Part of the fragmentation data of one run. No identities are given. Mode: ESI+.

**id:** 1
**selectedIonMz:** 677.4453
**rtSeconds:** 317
M/Z|intensity
677.450|999
629.323|114
437.173|109
560.477|95
664.832|90
411.020|87
364.160|79
655.183|76
184.068|73
638.024|73
286.821|71
446.330|71
531.037|71
623.972|71
629.830|71
324.902|68
474.996|68
254.979|65
506.982|65
647.660|65
149.060|62
337.127|62
188.919|60
323.020|60
438.152|60
507.034|60
606.154|60
609.325|60

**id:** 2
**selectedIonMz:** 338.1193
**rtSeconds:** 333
M/Z|intensity
317.097|999
285.917|888
86.101|832
175.026|832
309.007|777
223.059|638
265.904|638
110.974|611
177.016|611
264.952|611
298.894|555
295.023|527
201.018|500
231.082|500
332.206|500
295.188|472
320.181|472

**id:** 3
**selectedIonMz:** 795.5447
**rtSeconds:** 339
M/Z|intensity
795.548|999
89.077|127
239.902|99
653.834|91
506.802|86
731.362|80
279.182|78
729.139|78
140.056|67
356.797|65
538.526|60
730.757|60
440.824|57
491.019|57
739.501|57
773.081|57
184.075|54
336.891|54
387.012|54
493.021|54
690.967|54
708.556|54
742.575|54
762.498|54
206.930|52
276.179|52
744.866|52
678.482|49

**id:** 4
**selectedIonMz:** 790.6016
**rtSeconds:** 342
M/Z|intensity
184.066|999
189.043|970
537.558|940
199.068|852
774.543|823
509.009|793
171.111|764
644.027|764
685.299|764
766.075|764
448.732|735
505.007|735
523.393|735
760.703|735
200.996|646
496.377|646
739.108|646
175.134|617
198.972|617
313.990|588
442.841|588
564.976|588
734.105|588
745.013|529
747.018|529
785.029|529
487.039|500
493.126|500

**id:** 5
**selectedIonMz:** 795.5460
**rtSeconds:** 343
M/Z|intensity
795.548|999
205.102|37
373.092|36
746.397|36
163.014|34
296.986|34
284.293|33
312.046|32
357.405|32
760.186|32
749.440|31
687.422|29
757.016|29
265.031|28
714.439|28
209.025|27
383.684|26
701.854|26
752.088|26
306.049|25
595.357|25
680.005|25
720.086|25
439.024|24
763.399|24
792.078|24
184.071|23
367.038|23

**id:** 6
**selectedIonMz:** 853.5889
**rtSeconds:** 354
M/Z|intensity
853.583|999
738.026|135
764.347|132
667.053|129
572.834|112
806.833|109
817.041|102
120.080|96
721.003|96
214.884|92
151.109|89
613.552|89
525.951|86
226.962|82
604.966|82
823.617|82
689.146|79
786.965|79
788.526|79
805.922|79
265.281|76
736.301|76
754.155|76
763.957|76
819.058|76
152.894|73
717.421|73
738.793|73

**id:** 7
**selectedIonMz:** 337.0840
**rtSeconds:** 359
M/Z|intensity
279.935|999
181.053|964
262.869|964
213.042|896
154.925|861
193.097|792
332.236|689
196.907|586
267.949|586
303.044|586
325.737|551

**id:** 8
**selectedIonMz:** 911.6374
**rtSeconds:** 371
M/Z|intensity
911.631|999
795.098|85
186.100|68
381.271|68
908.991|63
848.100|59
553.542|55
345.252|53
452.412|53
692.597|51
395.250|49
508.964|49
366.052|46
578.103|46
579.744|46
604.785|46
614.138|46
888.005|46
283.274|44
297.193|44
501.405|44
566.483|44
337.047|42
582.930|42
689.471|42
845.544|42
871.408|42
883.059|42

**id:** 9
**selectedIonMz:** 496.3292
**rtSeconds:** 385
M/Z|intensity
496.331|999
313.270|130
425.937|123
309.125|120
311.267|110
418.344|107
82.017|103
117.087|103
194.958|103
411.870|100
431.866|97
397.240|93
450.187|90
442.184|87
277.152|83
164.928|80
185.884|80
194.922|80
434.760|80
467.321|80
473.155|80
437.271|77
106.051|73
114.922|70
133.104|67
192.943|67
357.353|67
363.840|67

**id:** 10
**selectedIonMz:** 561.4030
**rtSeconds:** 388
M/Z|intensity
561.398|999
449.552|109
310.173|100
392.876|100
233.185|94
354.678|94
417.989|82
478.663|79
136.929|76
183.108|76
288.912|76
446.226|76
207.038|73
331.214|73
124.011|71
152.037|71
558.360|71
291.224|68
337.107|68
514.046|68
400.920|65
499.004|65
429.199|59
446.785|59
477.233|59
184.064|56
347.057|56
406.200|56

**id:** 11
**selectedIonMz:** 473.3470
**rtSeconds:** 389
M/Z|intensity
473.348|999
369.871|131
184.218|115
369.121|115
108.087|109
443.903|96
337.114|87
471.184|87
117.087|84
416.113|81
427.726|78
310.312|72
449.185|72
471.260|68
257.062|65
376.805|62
385.248|62
425.866|62
350.305|50

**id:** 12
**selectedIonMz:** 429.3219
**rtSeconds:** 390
M/Z|intensity
429.320|999
427.371|77
427.334|69
331.048|61
407.062|51
168.097|47
190.036|47
427.715|47
289.943|45
326.201|43
423.848|43
301.051|42
398.775|42
402.219|40
135.094|37
217.040|37
357.208|37
426.783|37
427.136|37
289.172|35
388.133|35
409.044|35
165.093|34
173.100|34
346.196|34
383.232|34
404.027|34
153.009|32

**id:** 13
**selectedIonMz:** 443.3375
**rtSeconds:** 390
M/Z|intensity
443.334|999
441.204|110
268.969|87
440.838|79
83.088|77
266.945|69
299.128|69
423.183|67
276.058|61
225.984|56
383.205|56
309.206|54
415.121|54
119.009|51
380.035|49
301.021|46
341.231|46
441.355|46
334.985|44
440.302|41

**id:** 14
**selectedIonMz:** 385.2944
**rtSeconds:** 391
M/Z|intensity
385.294|999
335.027|51
383.238|51
300.696|46
207.035|43
325.028|43
368.304|41
201.017|36
383.178|36
257.247|31
322.932|31
332.221|31
364.926|31
339.928|28
181.083|26
199.000|26

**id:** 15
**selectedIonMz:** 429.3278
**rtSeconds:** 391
M/Z|intensity
197.089|999
152.154|828
427.358|755
385.025|585
181.043|536
372.078|536
167.020|512
315.193|512
85.029|487
161.002|487
214.865|487
380.865|487
426.014|487
377.027|463
329.195|438
414.251|438
417.070|438
227.954|414
229.916|414
368.978|390
389.183|390
398.685|390

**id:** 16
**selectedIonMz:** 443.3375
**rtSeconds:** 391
M/Z|intensity
443.339|999
430.880|86
339.010|80
375.220|80
415.065|71
81.070|68
251.129|68
357.238|65
339.236|59
377.341|56
365.168|47

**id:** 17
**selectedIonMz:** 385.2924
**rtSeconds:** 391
M/Z|intensity
385.291|999
170.019|116
233.987|92
362.924|92
226.087|88
321.197|85
224.908|82
264.268|82
328.187|68
343.144|68
375.240|65
219.085|61
310.920|58
367.242|58
333.003|54
383.101|54

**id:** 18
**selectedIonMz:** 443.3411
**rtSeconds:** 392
M/Z|intensity
399.263|999
424.750|731
157.121|707
286.948|707
398.945|707
338.926|658
422.043|658
173.005|609
186.953|609
423.292|536
285.936|512
315.962|512
354.976|512
441.330|512
372.205|487
392.010|487
266.882|463
340.223|414
141.167|390
240.123|390

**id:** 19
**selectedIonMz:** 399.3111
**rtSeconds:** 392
M/Z|intensity
399.310|999
299.139|97
377.090|82
396.300|82
331.218|72
80.942|70
330.881|70
156.989|67
157.037|67
369.842|65
194.863|62
357.221|60
348.709|57
397.294|57
239.028|55
338.215|55
243.129|52
272.937|52
380.270|52
74.931|50
115.961|50
161.062|50
367.008|50
397.236|50
177.047|47
321.297|47
397.023|47
296.967|45

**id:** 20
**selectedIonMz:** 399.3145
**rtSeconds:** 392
M/Z|intensity
399.309|999
348.129|131
389.174|79
213.143|75
115.962|60
376.973|58
338.938|52
139.110|50
327.084|50
341.269|50
344.133|50
356.865|46
374.141|46
184.035|42
199.076|42
293.217|39
395.757|39
397.318|39

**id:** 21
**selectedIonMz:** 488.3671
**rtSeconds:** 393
M/Z|intensity
488.362|999
232.130|355
401.037|317
278.854|307
154.022|269
313.265|259
298.076|250
485.328|250
109.102|240
136.931|240
437.186|231
197.031|221
340.034|221
152.155|202
416.479|202
474.517|202
156.094|183
328.235|183
442.260|183
293.054|173
311.017|163
315.186|163
371.291|163
331.141|154
372.178|154

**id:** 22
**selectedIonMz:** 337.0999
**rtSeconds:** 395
M/Z|intensity
337.105|999
261.076|107
242.949|85
193.967|59
114.972|46
314.210|46
179.068|44
317.170|44
325.131|42

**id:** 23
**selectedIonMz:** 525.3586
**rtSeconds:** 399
M/Z|intensity
525.355|999
341.308|919
106.054|221
342.307|175
177.109|151
98.986|138
117.089|132
522.815|129
507.291|126
421.278|114
464.274|111
373.995|101
311.904|95
210.897|92
255.000|92
339.287|89
510.408|89
212.883|86
334.993|86
81.072|83
353.289|83
104.109|80
322.766|80
354.302|77
435.182|77
488.210|77
342.748|74
409.157|74

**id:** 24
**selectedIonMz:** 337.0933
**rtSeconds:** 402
M/Z|intensity
293.086|999
288.133|514
216.966|400
235.125|371
317.023|371
197.866|328
287.322|285
233.022|271
269.104|271
311.138|257
198.907|243

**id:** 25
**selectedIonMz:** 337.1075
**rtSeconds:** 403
M/Z|intensity
337.107|999
248.854|71
126.142|42
188.920|39
335.189|39
332.216|36
226.103|35
244.112|33
297.103|32
119.084|30
184.073|29
167.177|26
280.227|26
281.092|26
303.086|26
335.228|26
274.874|25

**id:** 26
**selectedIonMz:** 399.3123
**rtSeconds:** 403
M/Z|intensity
399.312|999
377.029|79
200.037|70
159.984|56
358.981|52
309.009|50
339.226|50
397.300|48
331.356|42
339.282|42
109.103|40
388.724|40
212.994|38
242.910|38
332.946|38
341.200|38
377.993|38
178.008|36
235.032|36
353.224|36
339.198|34
350.982|32

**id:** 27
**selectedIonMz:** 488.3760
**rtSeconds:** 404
M/Z|intensity
208.081|999
313.278|860
137.097|814
472.061|744
90.064|720
179.035|651
425.060|651
406.380|604
485.266|581
227.201|488
336.987|465
449.080|465
452.991|465
421.238|418
440.016|418
263.996|395
337.275|395
403.003|395
174.975|372
330.038|372
378.244|372

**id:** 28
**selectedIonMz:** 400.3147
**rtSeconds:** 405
M/Z|intensity
400.318|999
378.004|305
369.004|267
368.746|259
199.038|252
191.898|229
198.974|229
183.040|213
397.243|213
80.949|198
149.062|198
338.198|183
262.924|175
395.801|175
395.028|168
381.284|160
184.075|152
243.939|152
154.132|137
165.091|137
186.907|137
211.977|137
313.848|130
115.963|122
359.181|122

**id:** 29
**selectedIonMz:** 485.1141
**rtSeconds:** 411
M/Z|intensity
485.120|999
223.066|65
357.068|65
151.027|56
482.324|54
468.299|47
140.077|44
464.315|44
137.134|40
478.796|39
155.012|37
171.091|35
342.322|35
358.996|35
341.296|31
141.069|30
284.068|30
300.069|30
439.382|30
458.012|28
469.008|28
482.440|28

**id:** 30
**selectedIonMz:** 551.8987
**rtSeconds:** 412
M/Z|intensity
531.355|999
161.012|940
81.031|852
492.146|852
257.964|764
500.019|764
518.327|764
419.016|617
322.187|558
336.335|558
476.117|558
184.077|529
511.019|529
206.913|500
326.818|470
454.252|470

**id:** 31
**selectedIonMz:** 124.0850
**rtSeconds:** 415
M/Z|intensity
124.088|999
83.063|112
84.045|87
99.951|60
118.970|49

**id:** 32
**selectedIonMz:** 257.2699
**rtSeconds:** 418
M/Z|intensity
134.101|999
162.115|952
85.032|813
194.061|743
101.058|557
105.065|511
95.089|488
83.086|464
140.960|464
231.135|464
140.079|418
144.103|418
255.117|372

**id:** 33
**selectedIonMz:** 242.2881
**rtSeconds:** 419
M/Z|intensity
242.288|999
131.088|128
134.999|100
132.057|83
197.920|73
199.032|66
113.966|59

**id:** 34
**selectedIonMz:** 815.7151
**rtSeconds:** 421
M/Z|intensity
184.075|999
552.530|195
75.047|79
324.831|67
177.007|65
535.252|65
134.062|61
545.942|58
86.096|56
617.917|56
225.060|54
370.945|54
460.983|54
125.125|52
645.742|52
392.920|49
590.912|49
620.190|49
638.444|49
638.624|49
806.766|49
415.135|47
519.268|47
616.674|47
813.684|45
133.967|43
439.197|43
760.485|43

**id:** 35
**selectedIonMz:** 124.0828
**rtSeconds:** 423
M/Z|intensity
124.088|999
123.094|234

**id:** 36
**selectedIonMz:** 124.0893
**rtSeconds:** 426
M/Z|intensity
124.088|999
107.059|107
115.971|59
101.944|55

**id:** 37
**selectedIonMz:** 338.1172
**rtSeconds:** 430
M/Z|intensity
133.107|999
179.013|852
176.999|794
100.073|764
85.028|647
244.987|617
193.037|529
251.201|500
103.051|470

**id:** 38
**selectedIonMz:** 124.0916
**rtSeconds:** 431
M/Z|intensity
124.088|999
84.047|63
116.970|50
97.076|47

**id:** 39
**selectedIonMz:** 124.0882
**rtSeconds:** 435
M/Z|intensity
124.087|999
95.049|54
96.043|54
84.043|40
83.060|29

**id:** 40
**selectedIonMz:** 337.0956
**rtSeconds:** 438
M/Z|intensity
147.117|999
234.111|999
335.245|999
261.148|940
275.237|881
334.670|881
233.916|734
277.079|734
168.042|705
257.058|588
309.861|588
321.137|588
291.110|558
291.887|558
138.103|529
283.169|529
202.857|470

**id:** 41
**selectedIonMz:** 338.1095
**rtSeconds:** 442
M/Z|intensity
338.110|999
308.910|156
179.182|150
221.154|137
237.182|131
170.034|112
322.204|112
206.016|106

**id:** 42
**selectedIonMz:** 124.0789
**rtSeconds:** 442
M/Z|intensity
84.960|999
97.067|888
107.060|814
102.958|740

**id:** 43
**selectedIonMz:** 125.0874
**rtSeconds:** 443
M/Z|intensity
102.974|999
115.966|877

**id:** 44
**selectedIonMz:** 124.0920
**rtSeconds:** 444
M/Z|intensity
84.055|999
83.061|812
116.974|593

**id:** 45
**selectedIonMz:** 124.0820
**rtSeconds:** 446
M/Z|intensity
120.524|999

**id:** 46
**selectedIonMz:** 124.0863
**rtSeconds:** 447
M/Z|intensity
124.087|999
124.024|45
123.088|34

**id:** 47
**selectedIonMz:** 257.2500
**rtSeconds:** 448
M/Z|intensity
257.251|999
85.098|125
83.086|123
117.091|112
89.060|107
131.110|100
215.212|96
75.049|89
236.213|84
111.081|77
125.102|77
141.053|66
209.189|66
103.073|64
109.105|64
149.044|64
191.164|59
205.187|57
138.906|52
97.105|50
196.886|50
80.947|48
111.117|48
195.172|48
253.760|46
254.884|46
82.948|43
120.092|43

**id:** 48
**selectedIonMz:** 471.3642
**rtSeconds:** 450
M/Z|intensity
245.127|999
184.897|962
469.296|962
288.950|814
208.870|777
137.131|740
357.888|740
217.090|703
340.895|703
413.182|666
141.092|629

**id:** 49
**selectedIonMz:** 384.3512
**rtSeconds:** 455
M/Z|intensity
338.343|999
321.315|141
226.223|107
339.347|105
340.359|91
95.087|72
120.988|69
268.260|69
135.001|64
111.080|62
153.131|62
303.308|62
313.211|60
368.309|60
100.075|55
255.071|52
341.309|52
83.084|50
111.109|50
138.127|50
336.900|50
142.122|48
165.098|48
339.293|48
382.237|48
339.179|41
281.299|38
339.874|38

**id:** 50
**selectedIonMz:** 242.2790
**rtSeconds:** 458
M/Z|intensity
182.895|999
203.131|735
90.976|529
184.885|529

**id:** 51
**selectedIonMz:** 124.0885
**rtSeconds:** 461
M/Z|intensity
124.087|999
123.093|141

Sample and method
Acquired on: impact
Study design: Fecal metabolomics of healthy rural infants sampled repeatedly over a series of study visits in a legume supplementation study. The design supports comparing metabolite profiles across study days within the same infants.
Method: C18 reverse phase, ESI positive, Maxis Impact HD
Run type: blank
Study: Malawi Legume Study
Keywords: Stool, metabolomics
